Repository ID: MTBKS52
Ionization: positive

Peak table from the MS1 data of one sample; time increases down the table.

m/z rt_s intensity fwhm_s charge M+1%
209.150 242 3.0e1 3 - -
127.073 242 1.9e1 2 - -
111.986 242 1.5e1 5 - -
141.960 243 3.6e1 19 - -
660.792 243 1.5e1 2 - -
452.228 243 3.0e1 4 - -
619.076 244 5.5e1 4 - -
592.601 244 4.1e1 2 - -
531.578 244 1.1e1 3 - -
1295.190 245 5.5e1 3 - -
941.168 245 1.1e1 4 - -
1294.182 245 3.8e1 3 - -
361.050 246 5.2e1 3 - -
481.972 246 3.0e1 3 - -
293.068 246 4.7e1 4 - -
431.092 247 3.1e1 3 - -
757.208 248 2.3e1 3 - -
111.979 249 1.3e1 7 - -
773.186 249 3.1e1 2 - -
379.133 249 1.4e1 2 - -
618.066 250 5.4e1 4 - -
1129.299 250 3.4e1 2 - -
592.104 250 3.0e1 3 - -
610.259 250 2.7e1 8 - -
310.033 250 2.3e1 4 - -
665.081 250 1.8e1 4 - -
159.966 250 1.2e1 2 - -
1151.284 250 5.4e1 3 1 62
1183.229 250 3.5e1 5 - -
463.222 250 1.1e1 4 - -
563.203 252 4.3e1 3 - -
199.063 252 1.8e1 3 - -
181.052 252 5.5e1 3 - -
337.053 252 1.8e1 7 - -
611.165 253 4.4e1 4 - -
655.187 253 3.7e1 3 - -
758.218 254 1.0e1 3 - -
476.306 254 2.8e1 3 - -
237.189 255 3.4e1 4 - -
593.147 257 2.0e1 6 - -
738.061 257 1.5e1 3 - -
648.575 257 1.4e1 2 - -
340.076 257 1.2e1 6 - -
596.401 258 4.0e1 4 - -
552.310 258 2.1e1 2 - -
577.145 259 2.2e1 5 - -
114.968 259 1.4e1 6 - -
111.981 259 1.2e1 4 - -
338.084 260 2.8e1 2 - -
737.147 261 1.6e1 3 - -
151.040 261 1.1e1 7 - -
159.963 262 1.2e1 3 - -
197.081 263 4.1e1 3 - -
111.019 263 2.9e1 17 - -
105.032 263 2.9e1 3 - -
542.214 263 1.2e1 2 - -
612.158 264 1.4e1 5 - -
760.589 264 1.1e1 3 - -
801.182 265 4.9e1 4 1 52
664.083 265 3.0e1 5 - -
663.119 265 2.3e1 3 - -
421.058 265 2.0e1 4 - -
840.119 265 5.8e1 3 - -
1271.321 265 2.5e1 2 - -
624.165 265 2.1e1 3 - -
177.054 265 2.0e1 3 - -
803.209 265 1.5e1 3 - -
785.185 266 4.1e1 3 - -
768.079 266 1.0e1 2 - -
811.204 266 1.7e1 2 - -
804.760 268 1.7e1 4 - -
804.410 268 1.8e1 4 - -
169.979 268 1.1e1 12 - -
579.171 269 4.6e1 5 - -
186.958 269 3.2e1 10 - -
611.166 269 3.1e1 5 - -
737.413 269 1.5e1 4 - -
497.226 270 1.5e1 2 - -
403.150 270 1.4e1 3 - -
737.072 270 2.8e1 3 - -
771.217 270 2.3e1 4 - -
128.951 271 5.1e1 31 - -
112.017 271 1.5e1 28 - -
653.136 272 5.0e1 4 - -
715.131 272 3.7e1 3 - -
171.994 272 1.1e1 4 - -
564.357 273 2.0e1 2 - -
147.041 273 1.2e1 3 - -
115.966 274 1.7e1 12 - -
787.213 275 3.9e1 4 1 45
758.204 276 1.5e1 4 - -
156.968 277 1.2e1 5 - -
159.966 278 1.0e1 5 - -
577.152 278 2.8e1 10 - -
145.930 278 1.1e1 5 - -
193.084 279 1.4e1 2 - -
671.172 279 1.4e1 2 - -
610.195 279 1.2e1 3 - -
609.175 280 3.2e1 3 - -
423.129 281 1.5e1 4 - -
186.957 281 2.8e1 4 - -
577.144 282 3.8e1 6 - -
165.056 282 3.4e1 4 - -
148.051 282 1.8e1 4 - -
141.961 283 3.4e1 5 - -
625.180 283 1.8e1 4 - -
557.152 283 2.9e1 3 - -
316.052 283 1.7e1 5 - -
759.194 283 1.4e1 4 - -
754.253 284 1.7e1 4 - -
158.001 284 1.1e1 5 - -
111.983 284 1.7e1 4 - -
128.952 285 5.3e1 14 - -
655.180 285 5.0e1 4 - -
100.509 285 1.5e1 3 - -
112.955 285 1.1e1 8 - -
112.015 286 1.6e1 8 - -
186.955 287 3.0e1 3 - -
801.225 287 2.9e1 4 - -
322.058 287 2.2e1 3 - -
159.962 288 1.3e1 2 - -
139.023 288 1.1e1 3 - -
657.353 289 1.2e1 2 - -
375.001 290 5.5e1 3 - -
577.154 290 3.6e1 6 - -
678.086 291 4.5e1 3 1 68
857.140 291 2.3e1 3 - -
1134.198 291 1.8e1 2 - -
463.113 291 1.1e1 6 - -
833.207 291 3.6e1 2 - -
1656.370 291 3.2e1 2 - -
828.151 291 2.2e1 5 - -
429.067 291 1.4e1 3 - -
800.209 292 3.4e1 3 - -
195.067 292 2.1e1 3 - -
764.181 292 2.5e1 3 - -
1564.366 292 2.2e1 2 - -
777.164 292 1.8e1 5 - -
825.629 292 1.2e1 4 - -
405.080 292 1.1e1 5 - -
1595.335 293 3.6e1 4 - -
827.137 293 2.5e1 4 - -
770.737 293 2.2e1 3 - -
798.161 293 2.2e1 4 2 50
414.067 293 2.2e1 4 - -
829.123 294 1.6e1 3 - -
596.177 294 1.5e1 8 - -
525.137 294 1.6e1 3 - -
671.203 295 1.0e1 4 - -
463.123 295 2.7e1 3 - -
852.261 296 2.2e1 3 - -
117.936 296 1.4e1 6 - -
449.173 296 1.3e1 3 - -
154.986 296 1.1e1 4 - -
139.024 296 1.1e1 7 - -
169.979 297 1.5e1 12 - -
110.019 297 1.1e1 7 - -
171.994 297 1.1e1 3 - -
355.113 298 3.4e1 3 - -
495.127 298 2.7e1 3 - -
154.992 298 1.8e1 9 - -
595.163 299 5.2e1 5 - -
177.052 299 1.7e1 3 - -
624.281 299 1.7e1 6 - -
158.001 299 1.1e1 8 - -
624.270 300 2.1e1 6 - -
159.968 301 1.0e1 3 - -
209.152 302 4.7e1 3 - -
110.017 302 2.2e1 3 - -
145.929 302 1.6e1 4 - -
569.825 302 1.5e1 5 - -
141.958 303 3.4e1 15 - -
493.121 303 1.8e1 4 - -
169.982 303 1.3e1 6 - -
186.955 304 2.8e1 7 - -
589.182 304 1.9e1 3 - -
114.973 304 1.3e1 3 - -
596.164 304 1.0e1 6 - -
594.275 305 2.6e1 10 - -
347.074 305 3.7e1 2 - -
112.017 305 1.9e1 18 - -
171.996 305 1.3e1 3 - -
141.962 306 3.4e1 5 - -
186.959 306 3.5e1 11 - -
448.181 306 2.0e1 3 - -
599.136 306 1.4e1 4 - -
552.255 307 2.1e1 5 - -
569.186 308 5.4e1 3 - -
351.071 308 2.6e1 5 - -
111.980 308 1.8e1 4 - -
169.975 308 1.2e1 5 - -
595.170 308 4.3e1 7 - -
191.143 308 1.2e1 4 - -
113.964 309 5.8e1 72 - -
112.958 309 1.7e1 7 - -
139.023 309 1.3e1 6 - -
128.951 310 4.7e1 32 - -
639.193 310 4.6e1 4 - -
656.179 310 1.1e1 2 - -
655.185 311 2.5e1 4 - -
